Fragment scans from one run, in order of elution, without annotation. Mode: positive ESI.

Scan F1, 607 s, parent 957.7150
-----
875.705 (1.00);
957.709 (0.30)
-----

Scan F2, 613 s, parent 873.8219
-----
263.238 (0.10);
264.241 (0.05);
337.274 (0.04);
339.289 (0.03);
573.484 (0.57);
574.487 (0.72);
575.499 (0.81);
576.502 (1.00);
577.515 (0.05);
578.518 (0.07);
599.500 (0.51);
600.503 (0.73);
601.515 (0.57);
602.518 (0.77);
604.536 (0.04);
838.733 (0.13);
856.740 (0.83);
870.966 (0.08)
-----

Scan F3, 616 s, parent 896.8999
-----
203.179 (0.06);
269.226 (0.06);
287.237 (0.11);
313.273 (0.10);
337.273 (0.07);
339.289 (0.05);
549.484 (0.12);
573.484 (0.05);
575.500 (1.00);
577.516 (0.38);
597.485 (0.21);
599.500 (0.35);
601.515 (0.10);
623.500 (0.44);
625.515 (0.11);
861.729 (0.04);
879.739 (0.40);
893.867 (0.04)
-----

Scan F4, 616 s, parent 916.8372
-----
59.063 (0.09);
341.304 (0.02);
575.499 (0.03);
577.518 (0.02);
599.499 (0.02);
601.516 (0.15);
603.530 (0.33);
605.547 (1.00);
615.497 (0.04);
617.510 (0.04);
855.742 (0.03);
899.764 (0.20)
-----

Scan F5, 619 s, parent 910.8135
-----
269.228 (0.05);
287.237 (0.08);
339.289 (0.05);
563.502 (0.08);
587.502 (0.05);
589.518 (1.00);
591.533 (0.07);
599.502 (0.05);
601.517 (0.12);
611.502 (0.19);
612.603 (0.06);
613.518 (0.18);
623.501 (0.18);
625.517 (0.18);
637.516 (0.05);
651.531 (0.05);
892.841 (0.33);
893.756 (0.33)
-----

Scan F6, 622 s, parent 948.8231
-----
287.237 (0.03);
311.237 (0.06);
313.254 (0.05);
339.289 (0.13);
599.498 (0.06);
601.517 (0.54);
603.532 (1.00);
623.500 (0.03);
625.516 (0.32);
627.532 (0.45);
629.549 (0.04);
647.499 (0.07);
649.516 (0.56);
651.533 (0.20);
675.532 (0.07);
913.760 (0.04);
931.771 (0.42);
945.744 (0.04)
-----

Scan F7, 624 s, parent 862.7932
-----
561.485 (0.21);
562.489 (0.61);
563.494 (1.00);
564.505 (0.82);
565.507 (0.95);
575.499 (0.27);
576.505 (0.37);
577.508 (0.44);
587.499 (0.14);
588.505 (0.41);
589.508 (0.58);
590.521 (0.17);
591.526 (0.22);
602.522 (0.45);
603.523 (0.70);
605.540 (0.13);
844.835 (0.20);
845.749 (0.29)
-----

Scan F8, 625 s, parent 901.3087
-----
339.287 (0.05);
576.504 (0.05);
577.514 (0.20);
578.521 (0.49);
579.522 (0.56);
580.527 (0.07);
599.500 (0.06);
600.503 (0.17);
601.514 (1.00);
602.519 (0.38);
603.529 (0.49);
604.536 (0.16);
605.538 (0.05);
626.522 (0.12);
627.521 (0.18);
883.765 (0.27);
884.770 (0.11);
901.315 (0.08)
-----

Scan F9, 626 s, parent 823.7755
-----
523.469 (0.30);
524.475 (0.54);
549.486 (0.50);
550.490 (1.00);
551.499 (0.13);
552.506 (0.28);
577.516 (0.21);
578.521 (0.50);
806.731 (0.02)
-----

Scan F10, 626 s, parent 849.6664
-----
239.237 (0.03);
265.253 (0.02);
313.274 (0.03);
548.475 (0.02);
549.485 (0.60);
550.488 (0.82);
551.501 (0.35);
552.504 (0.55);
575.500 (0.75);
576.503 (1.00);
577.516 (0.40);
578.519 (0.65);
603.532 (0.11);
604.535 (0.26);
832.742 (0.10);
847.036 (0.05)
-----

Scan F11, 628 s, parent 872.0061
-----
551.505 (0.20);
572.566 (0.10);
572.588 (0.13);
573.480 (0.44);
574.495 (0.22);
574.578 (0.09);
575.503 (1.00);
576.503 (0.21);
577.509 (0.25);
578.524 (0.09);
598.491 (0.20);
599.501 (0.75);
600.502 (0.15);
601.499 (0.11);
601.523 (0.22);
854.732 (0.21);
854.814 (0.13);
855.735 (0.38)
-----

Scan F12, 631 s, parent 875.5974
-----
239.237 (0.03);
263.237 (0.07);
264.241 (0.03);
265.253 (0.04);
313.274 (0.05);
339.289 (0.04);
574.489 (0.04);
575.499 (0.83);
576.502 (0.95);
577.515 (0.77);
578.517 (0.87);
601.515 (0.82);
602.518 (1.00);
603.533 (0.16);
604.534 (0.33);
840.747 (0.07);
858.757 (0.39);
872.973 (0.06)
-----

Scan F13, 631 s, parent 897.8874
-----
575.500 (0.81);
576.502 (1.00);
577.515 (0.68);
578.516 (0.71);
598.577 (0.14);
598.600 (0.13);
599.496 (0.15);
600.502 (0.15);
600.602 (0.27);
601.517 (0.60);
602.516 (0.79);
603.532 (0.21);
604.538 (0.32);
862.760 (0.09);
875.777 (0.12);
880.725 (0.10);
880.745 (0.13);
897.889 (0.09)
-----

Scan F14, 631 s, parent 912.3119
-----
287.238 (0.01);
589.511 (0.01);
591.530 (0.12);
606.849 (0.02);
607.850 (0.20);
608.858 (0.27);
609.865 (0.22);
610.870 (0.17);
611.877 (0.11);
612.883 (0.07);
613.518 (0.04);
613.893 (0.02);
625.512 (0.03);
627.528 (0.02);
894.855 (0.06);
895.769 (0.03);
905.754 (0.07);
912.311 (1.00)
-----

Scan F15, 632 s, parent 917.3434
-----
611.876 (0.12);
612.883 (0.95);
613.890 (0.62);
614.890 (0.07);
917.340 (1.00)
-----

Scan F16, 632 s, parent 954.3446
-----
59.064 (0.08);
601.515 (0.05);
602.525 (0.04);
603.532 (0.17);
604.535 (0.07);
605.553 (0.06);
606.548 (0.07);
629.551 (0.12);
651.525 (0.07);
653.545 (0.15);
654.547 (0.16);
655.560 (0.05);
656.561 (0.08);
656.581 (0.04);
760.582 (0.13);
918.842 (0.04);
936.794 (0.10);
954.346 (1.00)
-----

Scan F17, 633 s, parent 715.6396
-----
147.118 (0.03);
161.133 (0.03);
369.352 (0.84);
370.356 (1.00);
698.591 (0.02)
-----

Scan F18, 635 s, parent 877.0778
-----
265.254 (0.05);
575.504 (0.05);
575.669 (0.02);
576.508 (0.11);
577.518 (1.00);
578.525 (0.13);
579.524 (0.11);
601.519 (0.03);
602.523 (0.11);
603.533 (0.84);
604.541 (0.04);
605.544 (0.04);
859.773 (0.10);
873.982 (0.03)
-----

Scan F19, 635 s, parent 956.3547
-----
59.064 (0.08);
575.488 (0.07);
576.511 (0.09);
577.517 (0.67);
578.518 (0.11);
579.530 (0.09);
601.507 (0.07);
602.528 (0.11);
603.530 (0.65);
604.549 (0.07);
605.561 (0.11);
654.550 (0.08);
655.557 (0.08);
656.545 (0.10);
656.567 (0.12);
938.798 (0.07);
938.826 (0.11);
956.356 (1.00)
-----

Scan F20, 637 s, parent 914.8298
-----
577.519 (0.06);
589.517 (0.13);
591.533 (0.24);
599.499 (0.12);
601.516 (0.58);
603.532 (0.19);
610.873 (0.04);
611.879 (0.04);
615.533 (1.00);
617.548 (0.80);
627.533 (0.25);
629.546 (0.12);
632.635 (0.06);
634.651 (0.09);
641.550 (0.08);
879.784 (0.05);
896.873 (0.23);
897.789 (0.33)
-----

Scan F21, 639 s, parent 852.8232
-----
550.490 (0.03);
551.503 (0.20);
552.506 (0.52);
553.510 (0.50);
577.519 (0.25);
578.523 (0.84);
579.526 (1.00);
580.538 (0.02);
581.540 (0.03);
835.764 (0.03)
-----

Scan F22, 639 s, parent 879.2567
-----
265.253 (0.02);
576.506 (0.03);
577.517 (0.30);
578.522 (0.90);
579.525 (1.00);
580.530 (0.12);
581.538 (0.03);
603.534 (0.14);
604.538 (0.52);
605.542 (0.69);
606.545 (0.08);
861.780 (0.04)
-----

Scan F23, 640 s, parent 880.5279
-----
266.256 (0.02);
577.516 (0.11);
578.519 (0.43);
579.523 (0.95);
580.527 (1.00);
581.530 (0.53);
582.539 (0.04);
583.548 (0.02);
603.532 (0.03);
604.537 (0.21);
605.538 (0.56);
606.541 (0.72);
607.544 (0.37);
862.776 (0.02);
863.779 (0.04)
-----

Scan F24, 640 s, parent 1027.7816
-----
116.967 (0.05);
195.036 (1.00);
265.254 (0.04);
339.289 (0.04);
575.503 (0.07);
577.518 (0.08);
601.514 (0.17);
603.530 (0.26);
604.564 (0.03);
604.929 (0.03);
605.139 (0.04);
605.543 (0.15);
629.548 (0.09);
867.773 (0.03);
881.756 (0.05);
885.777 (0.03);
902.811 (0.03);
1027.787 (0.90)
-----

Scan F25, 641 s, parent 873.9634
-----
252.268 (0.09);
552.515 (0.09);
573.480 (0.10);
573.502 (0.08);
574.491 (0.27);
574.592 (0.69);
575.503 (0.83);
576.506 (1.00);
576.606 (0.20);
577.520 (0.37);
578.523 (0.23);
599.501 (0.21);
600.510 (0.72);
600.609 (0.14);
601.516 (0.28);
602.517 (0.32);
856.752 (0.36);
856.848 (0.33)
-----

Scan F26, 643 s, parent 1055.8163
-----
116.969 (0.03);
195.036 (0.71);
196.039 (0.16);
197.043 (0.02);
1055.809 (1.00)
-----

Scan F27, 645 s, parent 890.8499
-----
265.252 (0.02);
577.517 (0.14);
589.518 (0.09);
591.532 (1.00);
593.545 (0.03);
603.533 (0.67);
605.547 (0.07);
617.549 (0.17);
873.787 (0.05)
-----

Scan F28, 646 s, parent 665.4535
-----
147.116 (0.02);
161.138 (0.02);
195.035 (0.04);
205.195 (0.11);
359.229 (0.02);
369.349 (1.00);
370.353 (0.62);
630.521 (0.03);
647.556 (0.04);
648.548 (0.22);
656.919 (0.03);
665.447 (0.12)
-----

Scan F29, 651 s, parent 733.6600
-----
59.064 (0.32);
184.068 (0.04);
184.078 (0.08);
185.078 (0.03);
733.655 (1.00)
-----

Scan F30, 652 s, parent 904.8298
-----
265.253 (0.05);
339.290 (0.03);
341.304 (0.02);
575.501 (0.03);
577.516 (0.26);
603.530 (0.67);
604.545 (0.02);
605.545 (1.00);
606.583 (0.03);
607.160 (0.06);
607.555 (0.12);
631.562 (0.29);
887.802 (0.14);
901.921 (0.05);
904.825 (0.54)
-----

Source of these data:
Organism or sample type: Homo sapiens
Sample: method: positive mode QTOF; material: fasted plasma; clinical group: bipolar disorder (type I)
Data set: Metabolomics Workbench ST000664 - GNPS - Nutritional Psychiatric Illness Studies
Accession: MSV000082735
